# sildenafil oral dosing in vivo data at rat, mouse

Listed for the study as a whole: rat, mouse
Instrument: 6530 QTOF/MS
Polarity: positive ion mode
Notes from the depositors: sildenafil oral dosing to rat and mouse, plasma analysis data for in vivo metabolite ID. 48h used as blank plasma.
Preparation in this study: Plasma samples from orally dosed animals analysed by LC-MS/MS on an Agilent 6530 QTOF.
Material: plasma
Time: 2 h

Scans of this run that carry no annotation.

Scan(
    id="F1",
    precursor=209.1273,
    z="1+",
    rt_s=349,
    MZ=[102.9932,107.0757,133.0129,166.1162,105.0690,122.9362,120.0829,121.0847,134.0668,166.0414,111.0862,119.0710,133.0506,135.0583],
    y=[100,76,55,50,48,43,40,36,34,29,26,25,25,22]
)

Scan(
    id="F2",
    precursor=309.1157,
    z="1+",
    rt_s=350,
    MZ=[160.9076,203.8611,197.1333,144.9107,161.9793,119.0865,123.0783,100.9846,188.8945,191.0107,111.9603,114.9807,122.9890,204.9832],
    y=[100,95,89,86,77,73,66,65,62,60,57,57,54,53]
)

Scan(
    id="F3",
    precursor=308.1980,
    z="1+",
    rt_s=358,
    MZ=[196.1333,113.9563,108.9615,109.1041,100.1242,161.0981,118.9196,137.0583,117.9351,159.9613,128.9461,131.0691,162.1081,102.9993],
    y=[100,57,56,55,48,44,41,39,38,36,35,33,33,31]
)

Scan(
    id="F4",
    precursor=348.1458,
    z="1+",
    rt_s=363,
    MZ=[225.0918,107.0506,179.0816,207.0827,226.0892,131.0469,117.0714,210.0643,178.1279,139.9858,197.0919,122.0920,141.0688,190.0482],
    y=[100,63,57,54,19,17,17,16,14,13,13,12,12,11]
)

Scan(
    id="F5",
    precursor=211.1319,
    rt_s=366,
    MZ=[111.0832,185.0710,127.0484,109.0644,132.9752,119.0382,105.0277,115.0545,103.0002,117.0769,134.9119,120.9521,131.9250,103.0282],
    y=[100,99,96,91,86,83,79,76,70,62,59,55,52,48]
)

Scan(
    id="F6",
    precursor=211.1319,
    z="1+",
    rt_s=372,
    MZ=[134.8942,102.9947,109.0670,105.0674,131.9302,105.0463,196.0963,134.9846,148.0793,158.0886,122.9404,123.0758,106.0220,180.0728],
    y=[100,52,51,49,47,46,45,42,39,33,33,30,26,24]
)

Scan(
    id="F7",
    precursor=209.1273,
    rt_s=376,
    MZ=[150.0660,147.0976,113.9582,129.9329,103.0470,116.9884,109.0569,117.0625,108.0512,206.8867,127.0470,103.0255,129.0636,101.0195],
    y=[100,78,76,71,69,68,64,60,56,55,50,49,47,43]
)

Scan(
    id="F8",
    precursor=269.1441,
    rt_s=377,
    MZ=[105.0664,134.8928,152.8937,123.0766,119.0817,117.0738,111.0746,109.0701,107.0455,101.9445,112.9806,122.0098,116.9869,120.9507],
    y=[100,54,48,45,43,40,39,35,33,33,33,31,29,26]
)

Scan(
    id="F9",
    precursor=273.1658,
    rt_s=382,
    MZ=[172.9527,119.0821,123.0823,135.9919,134.8977,106.0741,118.9274,105.0672,152.9000,124.0846,148.9108,113.0558,182.9229,146.0988],
    y=[100,63,49,46,36,33,33,32,31,29,29,28,27,27]
)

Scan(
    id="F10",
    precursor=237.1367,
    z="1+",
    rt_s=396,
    MZ=[105.0705,140.0464,166.0630,116.9933,136.0899,109.0661,119.0904,130.0183,167.0517,106.0744,103.0376,108.9743,132.9701,115.0457],
    y=[100,90,70,60,57,51,51,49,48,42,42,40,39,39]
)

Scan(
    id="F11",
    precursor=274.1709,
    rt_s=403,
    MZ=[144.9586,172.9468,105.0726,119.0841,113.9681,111.9642,101.0568,120.9490,107.0869,174.9498,148.9046,100.9390,118.9180,111.0844],
    y=[100,57,46,46,36,35,35,34,31,23,23,23,23,22]
)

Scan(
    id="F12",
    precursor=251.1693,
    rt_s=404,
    MZ=[116.9927,134.8936,119.0082,121.0871,144.0426,119.0801,111.0838,148.0372,147.0799,111.0114,120.9456,102.9937,136.1301,111.0455],
    y=[100,86,80,63,58,58,53,51,47,46,42,35,33,33]
)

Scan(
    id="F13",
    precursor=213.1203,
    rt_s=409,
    MZ=[105.0662,131.9294,102.0363,114.0267,117.0436,101.0028,122.9353,185.0915,100.9754,116.9939,107.0466,181.0910,135.9674,103.0458],
    y=[100,51,40,37,31,29,28,26,25,24,16,14,14,14]
)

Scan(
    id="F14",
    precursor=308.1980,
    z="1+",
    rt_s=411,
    MZ=[196.1401,129.0907,121.0642,134.8951,264.8625,119.0842,135.0062,212.0602,171.0975,196.1897,162.9950,111.0457,113.0651,122.9985],
    y=[100,59,47,40,40,34,32,30,30,28,27,27,24,24]
)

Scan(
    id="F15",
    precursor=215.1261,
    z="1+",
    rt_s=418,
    MZ=[101.9523,147.1014,109.0973,135.9155,121.0591,107.0544,155.0155,103.0560,129.0149,109.0569,109.1211,158.0603,122.9423,117.0708],
    y=[100,82,65,65,60,58,54,54,46,43,42,41,33,30]
)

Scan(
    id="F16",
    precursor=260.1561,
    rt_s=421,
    MZ=[123.0785,118.0810,118.9202,121.1050,105.0682,206.0667,120.0365,109.0592,133.1030,112.9166,125.0257,146.0677,106.0629,100.9344],
    y=[100,45,44,40,37,35,34,34,34,33,32,31,31,30]
)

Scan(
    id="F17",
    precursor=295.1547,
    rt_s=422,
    MZ=[123.0680,134.9315,109.0676,149.0344,152.9030,174.0167,116.9937,148.1077,291.8105,124.0334,105.0711,131.0190,120.0790,109.0967],
    y=[100,98,94,84,77,72,68,61,57,51,49,47,46,45]
)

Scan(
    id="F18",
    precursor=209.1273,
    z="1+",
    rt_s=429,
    MZ=[102.9936,117.0680,105.0292,184.0463,116.9910,195.0578,176.0844,105.9447,165.0500,105.0723,120.9720,114.0328,101.9640,127.8597],
    y=[100,99,82,76,65,48,45,42,34,34,32,30,29,26]
)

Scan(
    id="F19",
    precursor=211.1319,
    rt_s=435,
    MZ=[167.0687,131.0496,109.0633,137.0570,131.9270,109.1006,123.0800,130.0599,173.0759,103.0460,108.9719,110.0656,186.1294,151.0182],
    y=[100,64,54,51,48,43,41,32,28,26,24,22,21,19]
)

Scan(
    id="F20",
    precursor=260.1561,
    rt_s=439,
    MZ=[145.0953,109.0698,105.0671,111.0785,123.0835,114.9836,229.0780,121.0926,140.9492,133.0963,118.9109,117.0600,148.0925,136.9352],
    y=[100,97,95,87,85,84,79,73,72,70,63,62,61,57]
)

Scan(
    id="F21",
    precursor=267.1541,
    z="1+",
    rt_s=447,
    MZ=[123.0820,114.9604,124.0536,110.9953,100.9333,102.0243,124.0890,138.9644,105.0721,152.8995,150.9120,103.0512,117.0639,163.1164],
    y=[100,79,59,59,54,44,40,39,38,36,35,35,32,30]
)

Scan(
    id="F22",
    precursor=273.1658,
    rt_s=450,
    MZ=[172.9541,144.9579,140.9588,105.0676,138.9598,123.1175,119.0846,123.0775,153.9053,203.0263,135.0443,142.9375,161.0979,122.9435],
    y=[100,94,51,43,41,39,32,30,29,26,25,25,23,23]
)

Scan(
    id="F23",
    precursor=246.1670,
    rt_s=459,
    MZ=[100.9281,107.0835,109.0642,105.0668,123.0807,123.1122,100.9511,128.0575,133.0404,145.0833,122.9116,176.0414,115.0572,135.0689],
    y=[100,64,58,49,46,40,38,32,31,28,27,23,23,21]
)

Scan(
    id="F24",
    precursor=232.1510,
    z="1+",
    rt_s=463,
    MZ=[134.8919,100.9293,107.9347,130.0737,150.9339,136.9363,169.0990,113.9626,133.1045,121.0832,109.9741,112.9677,126.0972,158.0630],
    y=[100,89,67,53,53,45,44,44,44,44,42,39,37,35]
)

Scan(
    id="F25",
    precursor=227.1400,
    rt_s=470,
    MZ=[109.0660,105.0667,121.0633,100.9443,123.0771,110.0675,167.0717,158.0910,111.0442,107.0909,104.9555,182.0470,145.0500,134.8955],
    y=[100,89,60,52,45,34,27,22,20,19,17,17,16,16]
)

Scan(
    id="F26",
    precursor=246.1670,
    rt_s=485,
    MZ=[100.9351,120.0850,105.0670,107.0880,128.8693,109.0600,122.0743,144.9140,100.9860,188.1353,124.9575,108.9082,108.0514,131.9251],
    y=[100,35,34,29,28,24,23,21,20,19,18,17,17,16]
)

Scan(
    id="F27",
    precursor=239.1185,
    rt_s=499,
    MZ=[140.0412,116.9960,155.1175,117.0691,109.0614,123.0772,107.0494,105.0667,113.0396,118.9175,140.0957,113.9613,107.0798,127.1055],
    y=[100,98,94,90,88,74,72,63,62,48,48,48,42,42]
)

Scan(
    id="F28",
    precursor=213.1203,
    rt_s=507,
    MZ=[123.0789,105.0681,111.0731,109.0674,144.0772,131.9266,117.0674,107.9662,130.0627,102.9775,100.9389,105.1038,115.0655,140.0512],
    y=[100,99,96,91,83,57,46,46,40,40,35,29,28,26]
)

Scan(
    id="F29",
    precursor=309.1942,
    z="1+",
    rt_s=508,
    MZ=[218.9277,112.9926,123.0759,233.0253,128.9453,174.0182,129.0688,118.9225,106.0264,178.8854,144.9315,227.0075,127.0324,105.0684],
    y=[100,98,94,91,83,69,61,61,60,58,56,54,51,50]
)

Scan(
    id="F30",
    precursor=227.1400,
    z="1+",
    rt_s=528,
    MZ=[109.0710,107.0875,128.0517,134.8867,100.9294,100.9555,122.9403,117.0070,123.0759,110.0611,106.9727,121.1039,106.9462,122.9681],
    y=[100,44,42,36,34,33,29,27,26,25,23,22,22,22]
)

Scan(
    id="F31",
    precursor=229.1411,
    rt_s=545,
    MZ=[109.0631,109.0936,134.8895,107.0802,100.9350,174.1255,105.0715,119.0833,106.0688,195.0535,103.9664,214.1530,178.9331,121.0582],
    y=[100,78,62,54,52,50,43,36,30,30,28,28,26,25]
)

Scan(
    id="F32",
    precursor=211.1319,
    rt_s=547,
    MZ=[109.0606,101.0376,109.0841,131.9285,138.0281,134.8947,116.0536,122.0928,128.0650,137.0740,107.0839,110.0718,119.0839,120.0884],
    y=[100,82,75,71,67,62,60,55,46,40,38,32,31,31]
)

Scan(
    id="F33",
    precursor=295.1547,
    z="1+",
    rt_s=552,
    MZ=[136.9309,149.9114,110.9885,219.9297,105.0758,133.0952,166.0083,114.9420,200.9231,132.0743,106.9221,145.9320,189.0082,191.0093],
    y=[100,65,65,44,41,41,40,37,37,31,31,31,30,30]
)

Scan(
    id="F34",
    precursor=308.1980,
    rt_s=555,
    MZ=[196.1361,105.0683,131.0773,114.9417,107.9765,134.8863,114.1022,202.1175,149.9859,153.1177,198.9394,119.0821,131.9252,128.9425],
    y=[100,78,47,35,32,32,32,28,28,28,27,27,26,25]
)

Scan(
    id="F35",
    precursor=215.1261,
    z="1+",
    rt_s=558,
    MZ=[128.0603,146.0853,109.0660,109.1045,172.0845,116.0536,158.0923,120.9609,123.1143,100.9305,106.9705,115.0525,156.9101,113.0581],
    y=[100,56,56,53,50,44,44,40,40,40,39,37,30,29]
)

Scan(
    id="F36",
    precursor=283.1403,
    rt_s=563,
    MZ=[123.0798,107.0493,107.0801,144.9203,120.9526,204.8670,105.0688,100.9903,152.9010,118.0759,102.9412,122.0702,119.0858,125.1005],
    y=[100,88,72,52,43,40,40,37,36,35,34,33,32,32]
)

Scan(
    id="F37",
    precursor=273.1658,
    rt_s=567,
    MZ=[172.9524,111.0432,123.0825,120.0823,149.0765,108.0824,120.9556,144.9637,133.0983,134.8906,110.0628,130.8982,140.9539,200.1138],
    y=[100,64,55,41,39,37,37,36,35,32,28,27,24,23]
)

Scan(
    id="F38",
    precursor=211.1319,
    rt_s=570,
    MZ=[121.0919,109.0661,130.0285,103.0516,105.0671,134.8980,115.0596,106.0294,103.0277,131.9241,110.0696,121.0614,196.0498,120.9520],
    y=[100,96,74,63,59,55,52,51,50,40,39,35,29,29]
)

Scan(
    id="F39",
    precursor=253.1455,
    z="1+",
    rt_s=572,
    MZ=[116.9946,105.0685,111.0396,109.0650,125.0930,134.8852,129.0677,161.0958,123.0770,159.1085,132.0726,131.0462,134.0908,100.9285],
    y=[100,40,37,37,33,24,24,21,19,19,16,15,15,14]
)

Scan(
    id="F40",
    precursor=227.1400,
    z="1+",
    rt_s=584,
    MZ=[100.9548,100.9325,134.8934,105.0713,123.0798,109.0676,107.0812,131.0840,117.0665,122.9731,107.0493,154.0714,114.0490,116.9990],
    y=[100,76,71,54,53,46,35,27,23,21,20,18,15,15]
)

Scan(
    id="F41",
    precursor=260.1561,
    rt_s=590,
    MZ=[109.0637,105.0677,149.0557,121.1004,146.0979,120.9561,144.0815,137.0982,141.9055,114.9489,140.0824,118.9198,134.0977,157.0009],
    y=[100,78,58,49,43,41,40,26,26,25,23,23,22,22]
)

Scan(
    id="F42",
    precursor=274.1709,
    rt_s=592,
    MZ=[172.9528,174.9547,144.9145,119.0869,173.9568,135.0753,136.9272,134.0944,128.9995,156.9261,121.0998,160.1091,123.1155,121.0626],
    y=[100,86,79,51,51,48,47,45,44,44,39,33,32,29]
)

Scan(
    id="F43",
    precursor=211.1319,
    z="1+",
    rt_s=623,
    MZ=[131.9336,109.0665,109.1034,107.0762,110.0452,121.0928,129.0792,184.0619,105.0726,161.9698,138.8816,116.0588,136.8911,115.0506],
    y=[100,83,50,39,37,36,34,34,33,31,31,29,29,29]
)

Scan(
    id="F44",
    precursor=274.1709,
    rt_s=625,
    MZ=[172.9602,131.0133,107.0848,113.9625,174.9508,111.0808,111.0433,144.9595,140.9294,199.0163,147.1190,114.9480,100.9658,105.0297],
    y=[100,80,76,66,64,54,47,40,40,39,38,37,36,34]
)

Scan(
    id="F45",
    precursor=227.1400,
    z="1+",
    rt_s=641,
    MZ=[105.0672,100.9433,120.9567,109.0977,156.0785,112.9775,140.9483,135.8714,115.0533,115.0242,128.0590,186.0924,122.9322,155.0830],
    y=[100,98,93,79,48,44,38,38,36,36,33,33,31,30]
)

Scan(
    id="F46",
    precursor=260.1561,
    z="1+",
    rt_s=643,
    MZ=[159.1037,105.0675,123.0800,121.0978,100.9695,100.9318,112.9911,136.9857,118.9821,112.9599,101.9448,139.1042,122.9514,169.1044],
    y=[100,94,83,83,74,70,61,56,53,49,46,39,37,37]
)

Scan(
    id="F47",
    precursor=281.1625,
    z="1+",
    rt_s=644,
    MZ=[123.0783,146.0165,136.9301,154.9775,121.0588,150.0904,118.9160,111.0548,215.0371,133.0636,105.0639,125.0163,139.0458,159.0773],
    y=[100,70,66,65,61,55,53,52,51,45,43,38,38,36]
)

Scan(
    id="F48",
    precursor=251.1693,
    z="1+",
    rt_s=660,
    MZ=[117.0638,119.0841,123.0833,105.0725,122.0652,114.9967,134.8953,109.0804,147.1115,133.0680,112.9701,107.0818,130.0743,103.9504],
    y=[100,83,81,79,77,74,65,65,60,59,57,54,54,53]
)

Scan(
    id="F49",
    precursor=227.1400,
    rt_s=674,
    MZ=[100.9307,105.0711,123.0798,107.0820,102.9781,171.0911,102.0299,109.0659,144.9684,108.9705,148.9324,127.0367,142.0465,133.1040],
    y=[100,76,57,45,37,34,33,31,28,27,26,25,24,23]
)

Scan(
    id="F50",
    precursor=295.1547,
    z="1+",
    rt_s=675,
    MZ=[123.0611,105.0694,119.0847,163.9484,139.0106,103.9530,111.0497,148.9108,100.9305,151.1004,130.9816,143.0895,119.0490,251.0602],
    y=[100,64,53,50,38,38,37,37,34,34,33,32,31,30]
)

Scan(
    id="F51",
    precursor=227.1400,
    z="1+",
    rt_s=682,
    MZ=[100.9359,123.0856,109.0976,120.9471,109.0684,131.0869,105.0752,119.0793,169.8550,106.0743,117.8739,132.0436,124.0944,122.9367],
    y=[100,96,79,58,56,54,45,43,28,26,24,21,20,19]
)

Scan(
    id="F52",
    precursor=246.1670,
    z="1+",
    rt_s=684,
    MZ=[100.9300,109.0702,110.0575,105.0641,107.0881,130.9887,106.9386,122.0976,120.0881,119.0776,145.0817,140.9108,101.0267,140.9403],
    y=[100,59,51,39,33,24,23,21,21,21,19,16,16,16]
)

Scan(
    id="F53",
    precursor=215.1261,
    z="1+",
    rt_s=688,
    MZ=[133.9263,123.0856,127.0455,145.0931,188.0988,130.0625,121.0577,143.0719,171.1131,144.0787,131.0746,116.9782,144.0459,117.0638],
    y=[100,54,53,48,43,40,33,32,27,26,25,25,23,21]
)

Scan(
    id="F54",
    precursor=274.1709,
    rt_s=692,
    MZ=[144.9546,111.0781,172.9553,103.0590,174.9516,121.0975,136.9157,123.0776,133.1006,126.0663,144.9145,109.0630,175.1038,102.9213],
    y=[100,100,89,87,86,73,67,67,65,62,62,59,54,51]
)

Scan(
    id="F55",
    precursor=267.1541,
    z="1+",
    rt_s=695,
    MZ=[123.0790,111.0463,134.8937,133.1047,119.0880,108.9941,131.0838,125.0641,100.9947,100.9320,111.0729,105.9361,105.0703,116.9880],
    y=[100,85,75,57,57,56,51,50,43,40,39,31,31,29]
)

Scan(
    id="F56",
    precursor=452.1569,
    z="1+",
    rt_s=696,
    MZ=[121.0647,149.0618,165.0576,137.0593,150.0598,213.0877,103.0356,119.0549,214.1151,157.1303,259.0901,206.8822,149.1234,130.0601],
    y=[100,78,22,21,19,18,14,10,9,9,8,8,8,7]
)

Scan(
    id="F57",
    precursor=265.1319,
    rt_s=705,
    MZ=[129.0644,123.0778,131.0782,117.0687,133.1053,152.9828,103.0578,115.0509,136.9345,176.1465,127.0310,150.9046,116.9896,143.0802],
    y=[100,80,78,78,69,66,52,50,49,45,44,38,37,33]
)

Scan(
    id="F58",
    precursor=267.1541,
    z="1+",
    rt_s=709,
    MZ=[155.0864,105.0717,110.0360,117.0770,103.0546,152.9075,107.0822,156.0130,115.0518,134.8943,137.0925,124.0978,124.9648,158.1002],
    y=[100,90,81,79,75,73,72,69,64,61,61,60,59,59]
)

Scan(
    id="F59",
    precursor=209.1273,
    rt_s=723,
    MZ=[102.9968,109.0610,105.0320,149.0670,102.9730,121.0875,137.9777,166.0675,146.0938,136.1087,107.0803,102.0271,106.9698,155.0577],
    y=[100,73,67,66,58,40,40,40,34,30,25,24,24,23]
)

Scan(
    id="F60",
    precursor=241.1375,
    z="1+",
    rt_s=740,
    MZ=[121.0653,105.0679,108.0533,110.0985,123.0820,122.0659,119.8720,120.9514,114.9568,100.9310,121.1589,107.0863,130.0847,135.0796],
    y=[100,19,14,12,10,8,6,5,5,5,4,4,3,3]
)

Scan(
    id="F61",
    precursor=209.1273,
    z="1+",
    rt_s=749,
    MZ=[105.0296,121.0844,135.0843,117.0609,122.9441,158.0713,115.0554,167.0762,105.0587,134.1051,154.0642,153.0445,171.0768,128.0572],
    y=[100,82,67,63,56,56,50,49,48,45,44,44,43,41]
)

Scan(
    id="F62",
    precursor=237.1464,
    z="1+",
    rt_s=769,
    MZ=[116.9901,139.0505,123.0788,135.0782,105.0680,146.1034,115.0561,107.0526,106.0584,107.0772,127.0364,110.0951,134.1042,124.0838],
    y=[100,99,97,78,75,66,54,54,53,48,43,40,40,40]
)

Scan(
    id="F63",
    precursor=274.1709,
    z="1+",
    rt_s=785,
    MZ=[123.0804,204.1280,144.9128,170.1086,153.0489,114.9657,120.0828,131.0820,148.9053,140.9426,144.9596,136.9310,105.0698,131.9211],
    y=[100,97,97,96,90,87,85,84,78,77,74,73,72,72]
)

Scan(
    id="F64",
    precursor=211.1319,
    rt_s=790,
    MZ=[107.0820,105.0641,108.0769,115.0534,131.0520,152.0668,120.9471,103.0478,107.1108,121.0241,133.0604,151.0499,109.0657,131.9229],
    y=[100,86,76,66,66,51,49,42,42,41,34,34,32,31]
)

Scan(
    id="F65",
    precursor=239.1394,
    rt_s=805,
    MZ=[123.0783,155.1165,110.0997,112.9682,139.0615,167.0640,136.0505,120.9858,105.0252,105.0640,126.1306,116.9887,168.0839,107.0843],
    y=[100,92,79,45,39,37,25,24,24,23,21,21,20,20]
)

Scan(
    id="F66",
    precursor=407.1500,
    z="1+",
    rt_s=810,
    MZ=[299.1132,255.1232,283.1090,254.0795,166.1022,256.1241,285.1201,238.0786,300.1212,164.9997,220.0585,243.0383,104.0693,299.6897],
    y=[100,52,22,13,12,10,8,8,8,8,6,6,6,6]
)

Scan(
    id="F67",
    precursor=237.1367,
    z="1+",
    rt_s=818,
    MZ=[123.0837,106.0400,104.0597,116.9952,102.9925,106.0564,105.0683,120.0799,115.0559,121.0882,107.0795,118.0763,119.0764,118.9221],
    y=[100,89,76,75,75,70,68,64,59,54,53,51,50,49]
)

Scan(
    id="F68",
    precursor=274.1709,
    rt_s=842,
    MZ=[172.9521,121.0971,136.9274,109.0989,144.9559,123.0837,174.9520,114.9806,107.0826,181.0716,146.9595,176.1515,176.1075,105.0674],
    y=[100,47,33,32,30,30,27,26,24,24,24,21,21,20]
)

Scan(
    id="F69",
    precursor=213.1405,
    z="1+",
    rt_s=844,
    MZ=[109.0642,138.0896,131.9276,171.1107,127.0579,120.9652,128.0601,100.9300,136.9916,199.1343,113.0102,122.9389,116.0545,123.0737],
    y=[100,68,53,51,50,50,49,40,35,33,32,32,32,31]
)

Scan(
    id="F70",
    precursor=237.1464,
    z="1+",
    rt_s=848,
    MZ=[116.9933,105.0687,164.0452,102.0294,115.0557,170.1172,108.9714,105.0970,108.0844,123.0736,121.0677,162.0538,139.0633,111.0427],
    y=[100,90,49,46,45,39,36,35,33,31,30,28,27,25]
)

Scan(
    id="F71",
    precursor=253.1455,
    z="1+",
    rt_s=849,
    MZ=[123.0798,109.0664,111.0403,116.9948,105.0702,142.0777,120.9517,104.9567,137.0539,108.0563,119.0826,106.0720,157.0943,122.0723],
    y=[100,89,82,80,56,41,40,39,39,38,37,34,33,31]
)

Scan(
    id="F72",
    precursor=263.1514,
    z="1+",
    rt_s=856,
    MZ=[186.1260,120.0803,119.0840,124.0894,207.0528,140.9464,136.0708,103.0518,131.0816,247.1505,123.0743,102.0276,128.8682,126.0589],
    y=[100,99,80,79,71,61,57,53,53,53,49,44,43,41]
)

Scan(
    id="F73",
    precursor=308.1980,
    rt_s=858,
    MZ=[196.1349,115.9533,120.0424,125.1093,197.1328,110.0718,186.0928,169.0894,123.0767,134.8807,212.9075,151.0113,101.0618,109.1025],
    y=[100,34,29,29,29,29,27,26,24,22,22,22,21,20]
)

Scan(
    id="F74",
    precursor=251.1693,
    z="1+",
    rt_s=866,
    MZ=[119.0844,105.0668,109.0642,123.0752,134.8909,121.0898,149.0946,129.0702,129.0992,222.1544,107.0778,147.0456,116.9799,123.1212],
    y=[100,95,75,54,51,50,49,47,45,42,39,37,35,34]
)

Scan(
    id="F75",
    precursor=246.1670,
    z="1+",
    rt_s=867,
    MZ=[109.0639,119.0830,107.0779,121.0885,106.9509,104.0447,109.1040,105.0645,134.1032,115.0701,176.1072,134.8858,100.9277,122.9471],
    y=[100,85,56,37,36,34,33,31,29,27,27,25,25,23]
)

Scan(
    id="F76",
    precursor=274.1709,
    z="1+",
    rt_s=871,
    MZ=[105.0686,144.9640,174.9556,172.9506,140.9551,111.0778,122.0693,109.0664,148.9073,123.0781,110.1091,149.9030,171.1260,117.0733],
    y=[100,95,92,85,62,58,52,49,41,40,38,34,33,32]
)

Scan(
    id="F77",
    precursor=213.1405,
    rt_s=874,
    MZ=[121.0886,103.0559,133.1077,120.9518,131.9299,129.0420,110.1030,167.0509,105.0642,120.0865,103.9583,168.0675,122.0783,131.0525],
    y=[100,74,71,62,60,47,44,42,40,36,33,31,30,29]
)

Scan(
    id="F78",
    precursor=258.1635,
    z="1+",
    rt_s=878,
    MZ=[120.9538,174.9482,109.0947,173.9666,123.0802,103.0011,119.0891,111.0169,146.9578,153.0829,102.9808,172.9570,146.1018,123.1131],
    y=[100,98,73,70,58,58,58,51,46,44,44,42,39,36]
)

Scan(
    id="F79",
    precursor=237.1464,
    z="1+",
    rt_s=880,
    MZ=[123.0794,111.0704,105.0713,116.9853,166.0650,107.0543,130.0254,120.9587,136.0790,109.9686,109.0982,192.0749,125.0942,115.0554],
    y=[100,62,53,48,43,40,38,36,35,32,30,26,25,23]
)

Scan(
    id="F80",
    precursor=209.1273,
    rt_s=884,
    MZ=[103.0507,109.0667,105.0355,141.0610,103.0052,134.8973,127.0514,120.9510,105.0753,152.9023,107.0574,106.9791,150.0884,138.0877],
    y=[100,78,71,70,69,63,63,58,58,57,53,39,38,36]
)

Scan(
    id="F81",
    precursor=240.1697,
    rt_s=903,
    MZ=[123.0785,110.0957,155.1181,119.0831,116.9862,105.0722,112.9687,142.0731,134.0933,113.9544,117.0667,136.0790,115.0631,109.9705],
    y=[100,92,68,66,56,49,46,46,34,34,34,33,33,33]
)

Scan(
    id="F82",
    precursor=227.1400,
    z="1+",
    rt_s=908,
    MZ=[107.0842,105.0675,109.0597,123.0806,119.0880,135.1132,134.8931,144.9610,100.9586,100.0151,113.0555,130.8950,121.0882,156.0705],
    y=[100,96,77,76,49,49,47,34,33,31,31,30,27,27]
)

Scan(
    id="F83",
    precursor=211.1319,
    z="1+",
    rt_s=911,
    MZ=[109.0716,108.0790,131.0520,134.8887,131.9237,107.0823,141.0650,196.1080,122.0750,119.0833,111.0785,105.0648,122.0505,122.0949],
    y=[100,53,46,37,33,31,31,29,29,28,25,24,24,22]
)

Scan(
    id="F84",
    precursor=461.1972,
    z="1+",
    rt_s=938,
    MZ=[283.1191,311.1526,284.1242,299.1155,312.1581,255.1201,313.1615,254.0883,461.1993,282.1204,283.2254,296.1269,126.0203,300.1107],
    y=[100,34,28,16,14,9,8,7,6,6,5,5,5,5]
)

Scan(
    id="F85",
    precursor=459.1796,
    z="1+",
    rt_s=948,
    MZ=[283.1192,311.1507,312.1571,284.1233,299.1140,377.1274,313.1642,255.1218,282.1127,254.0796,285.1353,283.2638,166.0980,331.0904],
    y=[100,31,22,19,17,10,8,8,8,7,6,3,3,3]
)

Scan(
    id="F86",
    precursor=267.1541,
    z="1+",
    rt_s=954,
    MZ=[105.0675,133.0959,143.0782,119.0122,109.0635,111.0829,123.0813,137.0758,116.9955,102.9225,167.0954,176.1039,122.0454,156.0947],
    y=[100,77,57,55,54,53,51,51,47,37,36,32,31,30]
)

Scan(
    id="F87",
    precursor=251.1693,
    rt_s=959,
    MZ=[105.0686,136.0494,123.0871,225.0796,182.0702,145.0677,119.0867,159.0783,152.9044,170.0663,227.0905,128.0624,137.0488,226.0916],
    y=[100,66,56,48,48,39,38,37,36,36,36,35,35,32]
)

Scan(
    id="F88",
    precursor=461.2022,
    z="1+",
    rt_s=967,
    MZ=[283.1207,167.9734,311.1493,123.9888,285.1264,129.0685,312.1569,155.0126,282.1014,174.9387,126.9696,112.9741,121.1028,236.9397],
    y=[100,31,26,18,17,15,15,14,13,12,12,12,11,10]
)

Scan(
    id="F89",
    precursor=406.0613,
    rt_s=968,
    MZ=[126.9529,123.9841,151.0620,107.0825,128.9446,113.9609,237.9442,147.0950,121.1000,136.0335,167.9760,165.0877,130.9471,164.9179],
    y=[100,53,39,37,34,31,28,26,26,25,24,20,19,17]
)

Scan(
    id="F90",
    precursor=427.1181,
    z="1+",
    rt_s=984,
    MZ=[142.9914,186.9780,250.9476,114.9968,126.9729,128.0502,117.0099,119.0883,144.0023,168.9754,100.9652,143.9452,241.1493,106.9792],
    y=[100,62,17,15,10,8,7,6,6,6,6,5,5,5]
)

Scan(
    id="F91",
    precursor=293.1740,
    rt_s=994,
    MZ=[108.0789,133.0989,109.0856,110.9751,111.0027,118.9184,119.0903,130.9921,147.0785,128.9982,144.0611,114.9638,159.1183,123.0740],
    y=[100,24,16,15,14,14,14,13,13,13,12,12,12,11]
)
